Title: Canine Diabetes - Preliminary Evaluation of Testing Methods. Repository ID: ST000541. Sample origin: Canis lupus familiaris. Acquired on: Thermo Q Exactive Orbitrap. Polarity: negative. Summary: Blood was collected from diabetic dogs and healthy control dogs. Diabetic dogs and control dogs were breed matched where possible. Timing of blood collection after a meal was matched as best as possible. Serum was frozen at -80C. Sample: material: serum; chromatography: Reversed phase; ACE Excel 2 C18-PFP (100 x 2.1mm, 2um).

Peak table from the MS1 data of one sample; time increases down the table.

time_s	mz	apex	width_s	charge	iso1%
405	216.0877	7.2e4	3	-	-
405	315.0831	7.2e4	2	-	-
408	234.9739	1.9e5	2	-	-
408	261.9848	1.8e5	2	-	-
408	235.0724	2.4e5	2	1	15
408	229.1192	9.3e4	2	-	-
409	284.0887	2.3e5	2	1	15
409	330.0942	2.0e5	2	1	13
409	286.9842	1.2e5	3	-	-
409	217.9890	8.1e4	3	-	-
410	250.9689	9.6e4	3	-	-
410	245.1141	8.6e4	2	-	-
410	157.0506	2.3e5	3	1	8
411	96.0088	1.1e5	68	-	-
411	199.0069	6.9e4	4	-	-
411	290.0340	2.1e5	2	1	13
411	178.9773	9.2e4	82	-	-
411	86.0243	7.6e4	76	-	-
411	180.0415	7.7e4	78	-	-
411	88.9663	6.9e4	3	-	-
412	227.9972	7.7e4	2	-	-
412	230.9967	1.9e5	3	-	-
412	130.0590	1.5e5	5	1	9
412	261.1342	3.0e5	4	1	13
412	131.0714	1.2e5	7	-	-
413	175.0611	4.8e5	5	1	7
413	288.0183	1.8e5	4	1	13
413	219.0775	9.2e4	2	1	13
413	448.1437	7.1e4	2	1	16
413	197.0431	1.2e5	5	-	-
413	470.1516	9.0e4	2	1	18
413	233.0123	1.1e5	2	-	-
413	291.0181	7.2e4	2	-	-
414	143.0462	7.5e4	81	-	-
414	243.9920	9.4e4	3	-	-
415	193.0539	1.5e5	3	-	-
415	137.0357	1.4e5	89	-	-
415	127.0402	1.2e5	2	-	-
415	108.0202	1.1e5	90	-	-
416	218.0493	8.6e4	2	1	18
416	123.0201	1.3e5	99	1	7
416	93.0075	1.1e5	337	-	-
416	141.0306	3.0e5	90	-	-
416	171.1139	1.5e5	2	1	9
416	190.0511	7.8e4	2	-	-
416	181.0506	5.2e5	2	-	-
416	89.0238	2.4e5	100	-	-
416	176.0387	1.8e5	3	-	-
417	174.0560	3.2e5	2	-	-
417	242.0424	7.6e4	4	-	-
418	297.1068	8.6e4	2	-	-
418	309.1090	1.4e5	2	1	19
419	125.0357	2.2e5	96	-	-
419	111.0199	1.8e5	95	-	-
419	127.0514	9.9e4	94	-	-
420	226.0697	1.1e5	3	-	-
420	279.0985	8.9e4	2	1	15
421	89.0239	2.2e5	16	-	-
422	131.0714	8.7e4	3	-	-
422	310.1157	2.2e5	2	1	13
423	167.0325	1.5e5	2	-	-
423	213.0381	8.6e4	2	-	-
423	229.0028	7.5e4	2	-	-
425	266.0200	6.8e4	2	-	-
425	276.0488	2.9e5	2	1	12
425	275.0885	1.9e5	2	1	12
426	226.0697	1.1e5	2	-	-
426	95.0247	7.9e4	96	-	-
427	227.1037	1.9e5	2	1	9
427	238.0178	1.6e5	2	1	12
427	233.0123	1.4e5	3	1	12
427	162.0231	1.1e5	3	1	12
427	259.0755	1.1e5	2	1	13
428	229.9763	8.9e4	3	-	-
428	232.9760	2.1e5	4	1	9
428	245.1141	1.6e5	2	1	11
428	176.0750	1.3e5	2	-	-
428	284.0346	1.2e5	2	1	11
430	165.0227	2.8e5	4	-	-
430	259.1298	2.0e5	2	1	11
430	165.0304	1.5e5	2	-	-
430	357.0826	8.3e4	2	-	-
431	321.1072	6.9e4	2	-	-
431	110.0359	7.5e4	110	-	-
431	107.0250	1.4e5	72	-	-
432	92.0250	1.8e5	13	-	-
432	279.1018	8.2e4	2	1	13
432	92.9277	8.5e4	53	-	-
434	219.0873	3.1e5	2	1	10
434	313.0565	4.7e5	2	1	14
434	233.0124	3.2e5	4	1	9
434	157.0506	2.9e5	2	1	9
434	328.9946	1.3e5	2	-	-
435	274.9762	1.8e5	2	1	10
435	346.9753	1.6e5	2	1	12
435	137.0600	1.3e5	2	-	-
435	352.9924	1.3e5	2	1	15
435	144.0666	1.1e5	4	-	-
435	261.0073	1.8e5	2	1	12
436	248.0960	1.3e5	2	1	13
436	114.9362	7.0e4	15	-	-
436	232.9762	6.8e4	4	-	-
436	190.0543	2.7e5	2	-	-
437	324.0725	1.2e5	2	1	14
437	136.8629	3.3e5	13	-	-
437	92.0250	1.5e5	1	-	-
437	230.9967	1.2e5	3	-	-
438	123.9021	1.9e5	18	-	-
438	125.8999	1.1e5	19	-	-
438	171.0122	8.6e4	3	-	-
439	187.0612	1.3e5	2	1	12
439	99.0449	1.3e5	2	-	-
439	143.0713	1.3e5	2	-	-
439	143.0350	8.1e4	3	-	-
440	238.0179	1.8e5	2	-	-
440	281.1118	1.5e5	2	1	14
440	180.8996	8.6e4	79	-	-
440	128.0354	8.4e4	12	-	-
441	92.0250	1.6e5	3	-	-
441	216.9811	5.7e5	3	1	8
442	92.0250	1.6e5	7	1	6
443	125.0245	1.0e5	2	-	-
443	324.0724	1.5e5	2	1	19
444	212.0022	2.6e5	4	-	-
444	310.9312	8.7e4	68	-	-
444	211.0612	4.3e5	2	1	11
444	174.9869	1.4e5	6	-	-
444	134.0361	8.4e4	89	-	-
445	136.0517	1.4e5	87	-	-
445	365.1353	1.4e5	2	1	18
445	164.9474	8.6e4	2	-	-
446	251.1036	1.1e5	2	-	-
446	306.0053	1.0e5	2	1	15
446	190.0544	8.7e4	2	-	-
446	230.9967	1.1e5	3	-	-
446	246.0770	1.8e5	2	1	16
446	131.0714	4.7e5	3	1	7
446	202.0874	1.6e5	2	1	20
446	110.0247	1.5e5	5	-	-
446	259.0134	1.2e5	5	1	12
446	187.0142	1.0e5	4	-	-
446	332.1503	8.5e4	2	1	24
447	261.1342	4.1e5	4	1	16
447	197.0431	3.9e5	5	1	6
447	217.0175	3.5e5	4	1	9
447	151.0400	2.8e5	2	-	-
447	305.9632	8.4e4	2	-	-
448	260.9895	1.2e5	2	1	15
448	172.0981	9.7e4	2	-	-
448	106.0409	3.3e5	92	-	-
448	204.0300	2.2e5	2	1	12
448	311.0085	2.1e5	2	1	15
448	109.0407	2.0e5	91	-	-
448	248.9603	1.2e5	52	-	-
448	247.0280	2.5e5	2	1	11
448	239.0093	2.1e5	2	-	-
448	299.0706	1.9e5	2	1	14
448	317.0253	1.2e5	2	1	13
448	199.0612	8.5e4	2	-	-
448	385.0905	8.4e4	1	-	-
448	293.0280	8.0e4	2	-	-
448	163.0405	7.5e4	2	-	-
448	135.0450	7.4e4	2	-	-
448	241.0063	7.3e4	2	-	-
449	230.1032	2.4e5	2	1	11
449	190.9284	4.5e5	79	-	-
449	202.1085	4.1e5	2	1	10
449	252.0336	3.9e5	2	1	12
450	144.0457	8.0e4	2	-	-
451	166.9243	1.8e5	77	-	-
451	295.0912	7.1e4	2	-	-
451	242.9433	4.5e5	77	-	-
451	216.0665	3.8e5	2	1	13
451	146.9386	3.0e5	79	-	-
451	262.0719	2.1e5	2	1	13
451	232.9146	8.8e4	72	-	-
451	284.0538	8.2e4	2	-	-
451	174.0924	7.1e4	2	-	-
452	172.0769	2.1e5	2	-	-
452	411.1269	1.8e5	2	1	17
452	208.0615	4.0e5	2	-	-
452	304.9140	1.1e5	66	-	-
452	230.9967	5.9e5	3	1	10
452	92.0250	1.6e5	13	-	-
453	164.9272	5.4e5	80	-	-
453	261.0073	3.3e5	2	1	12
453	234.9739	3.1e5	3	1	11
454	164.8361	2.6e5	5	-	-
454	170.8709	1.2e5	4	-	-
454	157.0506	4.1e5	2	1	6
454	172.0405	3.2e5	3	-	-
454	245.9899	2.3e5	3	-	-
454	152.9785	2.2e5	170	-	-
454	297.9130	1.8e5	3	1	25
454	158.9786	1.5e5	78	-	-
454	172.0980	1.4e5	2	-	-
454	241.0357	1.2e5	3	-	-
454	173.0487	1.1e5	3	-	-
454	130.0662	1.1e5	3	-	-
454	169.0507	1.0e5	2	-	-
